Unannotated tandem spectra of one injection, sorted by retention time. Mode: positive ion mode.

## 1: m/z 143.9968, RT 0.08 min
56.965: 30
60.987: 15
70.013: 18
71.952: 13
78.997: 25
79.018: 140
84.960: 1000
88.023: 68
97.008: 97
102.013: 25
102.970: 193
120.024: 317
120.981: 67
121.027: 13
121.966: 56
122.019: 654
125.986: 17
143.997: 18

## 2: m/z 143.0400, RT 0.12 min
56.965: 51
60.987: 16
70.013: 64
72.937: 44
78.997: 36
79.018: 271
84.960: 1000
88.023: 147
90.947: 21
97.008: 174
102.013: 77
102.970: 192
113.964: 31
120.024: 924
120.981: 73
125.986: 17
131.974: 14
143.040: 21

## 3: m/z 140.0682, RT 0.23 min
56.965: 86
57.935: 68
58.933: 18
72.937: 20
74.097: 623
75.100: 20
80.945: 114
82.014: 88
98.955: 39
98.961: 37
100.024: 573
114.089: 49
116.966: 514
116.972: 360
117.970: 50
118.035: 160
123.040: 23
140.068: 1000

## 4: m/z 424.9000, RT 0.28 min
90.977: 1000
92.079: 39
220.935: 725
288.922: 426
306.855: 44

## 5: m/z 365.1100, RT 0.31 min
117.034: 53
185.042: 115
203.052: 526
277.869: 58
365.105: 1000

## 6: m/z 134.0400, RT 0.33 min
56.965: 53
60.958: 16
60.987: 21
74.024: 19
74.938: 18
78.997: 78
84.960: 241
92.949: 16
93.013: 57
97.008: 416
98.096: 35
102.013: 92
102.970: 40
111.023: 757
116.107: 20
120.024: 1000
121.027: 23
134.039: 434

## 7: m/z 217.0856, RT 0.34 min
56.965: 69
65.981: 13
74.100: 15
78.894: 16
84.960: 101
102.970: 16
131.002: 369
135.927: 22
149.012: 1000
151.938: 30
152.939: 37
162.008: 36
167.023: 225
172.029: 21
177.007: 615
195.019: 130
203.016: 103
217.085: 251

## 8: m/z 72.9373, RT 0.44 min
53.039: 37
55.055: 610
55.935: 153
56.050: 19
56.058: 12
56.965: 9
57.058: 134
58.061: 12
60.521: 12
65.684: 11
69.525: 10
72.937: 1000

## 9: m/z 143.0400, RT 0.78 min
56.965: 43
60.987: 21
70.013: 48
72.937: 39
78.997: 46
79.018: 351
84.960: 1000
88.023: 189
90.948: 18
97.008: 187
102.013: 77
102.970: 179
113.964: 27
118.968: 15
120.023: 975
120.981: 56
125.986: 15
143.039: 29

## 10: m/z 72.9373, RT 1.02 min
53.039: 23
55.055: 785
55.935: 142
56.050: 13
56.058: 38
57.058: 217
60.520: 12
62.990: 14
67.453: 11
72.937: 1000

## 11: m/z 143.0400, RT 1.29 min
56.965: 46
60.987: 19
70.013: 67
72.937: 44
78.997: 40
79.018: 393
84.960: 1000
88.023: 213
90.948: 22
97.008: 173
102.013: 85
102.970: 180
113.963: 36
118.967: 15
120.024: 887
120.981: 67
125.986: 19
143.040: 31

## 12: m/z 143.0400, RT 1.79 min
56.943: 18
56.965: 34
60.987: 23
70.013: 30
72.937: 56
78.997: 42
79.018: 222
84.960: 992
88.023: 122
90.948: 28
97.008: 194
102.013: 70
102.970: 203
113.964: 40
118.967: 15
120.024: 1000
120.981: 71
143.040: 35

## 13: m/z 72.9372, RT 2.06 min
53.039: 14
55.018: 11
55.055: 826
55.935: 131
56.050: 12
56.058: 58
57.034: 12
57.058: 226
60.958: 13
61.011: 11
62.990: 27
72.937: 1000

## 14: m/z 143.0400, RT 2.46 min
56.965: 42
60.987: 17
70.013: 54
72.937: 44
78.997: 36
79.018: 336
84.960: 1000
88.023: 193
90.948: 19
97.008: 160
102.013: 73
102.970: 215
113.964: 37
120.024: 884
120.981: 63
125.986: 16
131.974: 20
143.039: 19

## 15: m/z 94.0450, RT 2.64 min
53.039: 13
56.965: 27
62.024: 34
64.955: 19
67.055: 17
71.029: 1000
72.028: 77
77.009: 19
80.035: 203

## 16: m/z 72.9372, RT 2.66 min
53.039: 43
55.018: 11
55.055: 1000
55.935: 132
56.050: 26
56.058: 53
57.058: 255
59.522: 14
61.011: 24
62.990: 27
71.008: 11
72.937: 874

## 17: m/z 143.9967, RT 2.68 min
56.965: 26
60.987: 15
70.013: 16
78.997: 24
79.018: 117
84.960: 1000
88.023: 67
97.008: 131
102.013: 30
102.970: 204
104.008: 23
120.024: 372
120.981: 76
121.027: 14
121.966: 69
122.019: 790
125.986: 16
143.997: 18

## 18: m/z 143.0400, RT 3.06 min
56.965: 54
60.987: 23
70.013: 94
72.937: 33
78.997: 48
79.018: 497
84.960: 1000
88.023: 262
90.948: 16
97.008: 181
102.013: 81
102.970: 173
113.964: 26
118.968: 17
120.023: 990
120.981: 56
125.986: 16
143.039: 32

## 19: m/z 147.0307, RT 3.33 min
55.935: 83
64.928: 92
72.937: 35
78.997: 40
88.953: 202
88.969: 87
97.008: 487
105.954: 96
120.024: 217
122.019: 205
123.023: 127
123.964: 633
124.015: 1000
128.951: 404
130.008: 197
130.029: 107
142.026: 85
147.031: 42

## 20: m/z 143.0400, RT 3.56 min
56.965: 60
60.958: 31
60.987: 22
70.013: 117
72.937: 11
78.997: 48
79.018: 722
84.960: 721
88.023: 366
97.008: 189
97.028: 15
102.013: 78
102.970: 117
120.023: 1000
120.981: 45
121.027: 13
125.986: 11
143.039: 39

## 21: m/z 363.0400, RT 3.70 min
84.960: 71
86.951: 42
92.997: 51
108.009: 43
180.044: 52
208.040: 223
226.050: 115
232.929: 110
254.152: 55
323.054: 120
335.048: 443
353.059: 1000
354.060: 104
363.044: 435

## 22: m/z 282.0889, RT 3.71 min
68.050: 61
92.049: 47
95.060: 25
108.044: 331
109.048: 77
122.071: 57
124.087: 659
125.091: 134
126.094: 31
157.015: 58
158.007: 466
159.010: 63
204.044: 68
205.047: 134
206.039: 1000
207.042: 154
213.113: 71
282.090: 273

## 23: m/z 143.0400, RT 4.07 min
56.965: 74
60.045: 13
60.958: 50
60.987: 17
70.013: 127
78.997: 43
79.018: 758
84.960: 523
88.023: 395
97.008: 194
97.028: 18
102.013: 86
102.970: 92
120.023: 1000
120.981: 38
121.027: 12
125.986: 12
143.039: 44

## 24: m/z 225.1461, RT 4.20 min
72.062: 47
84.960: 832
101.950: 505
113.964: 69
114.956: 64
119.961: 239
137.971: 65
143.997: 382
160.987: 373
162.007: 883
192.911: 65
198.095: 67
225.145: 1000

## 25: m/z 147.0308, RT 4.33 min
64.928: 109
64.955: 63
78.997: 33
88.953: 101
88.968: 21
97.007: 243
105.954: 28
106.963: 22
120.024: 96
122.019: 234
123.023: 106
123.964: 506
124.015: 1000
128.951: 84
130.008: 77
130.029: 26
142.026: 115
147.031: 80

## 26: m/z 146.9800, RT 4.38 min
64.928: 88
64.955: 59
78.997: 25
88.953: 78
97.007: 157
105.070: 20
105.954: 60
119.086: 18
120.023: 41
122.019: 265
123.022: 194
123.964: 490
124.015: 1000
128.951: 95
130.008: 56
142.025: 121
145.035: 19
146.981: 32

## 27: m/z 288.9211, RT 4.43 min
84.960: 81
90.977: 1000
106.127: 42
182.955: 43
215.231: 40
220.934: 268
242.906: 163
257.177: 40
279.301: 43
288.919: 55

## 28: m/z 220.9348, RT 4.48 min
90.977: 562
97.991: 64
98.976: 63
107.960: 64
116.001: 213
116.985: 65
134.012: 218
148.012: 56
156.970: 232
157.029: 85
158.012: 64
174.985: 1000
175.028: 360
198.001: 408

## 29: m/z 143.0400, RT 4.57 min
56.965: 86
60.958: 39
60.987: 11
61.008: 15
70.013: 191
78.997: 20
79.018: 1000
84.960: 209
88.023: 465
91.028: 14
97.008: 86
97.028: 15
102.013: 39
102.034: 12
102.970: 38
120.023: 397
120.981: 13
143.039: 20

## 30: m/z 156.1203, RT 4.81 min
56.965: 465
72.937: 121
74.097: 105
74.938: 202
77.042: 86
87.062: 66
93.037: 61
97.991: 121
105.073: 1000
113.964: 107
114.966: 116
115.964: 607
116.002: 84
128.089: 54
130.063: 55
131.974: 59
133.104: 230
133.975: 212

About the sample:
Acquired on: Q Exactive
Study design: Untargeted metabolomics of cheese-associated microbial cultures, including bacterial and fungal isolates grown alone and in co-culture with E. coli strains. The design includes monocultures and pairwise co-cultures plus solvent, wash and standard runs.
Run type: blank
Method: C18 RP-UHPLC positive, Q Exactive
Study: cheese cultures - Jan 2018
Keywords: cheese, bacteria, fungi, untargeted
Accession: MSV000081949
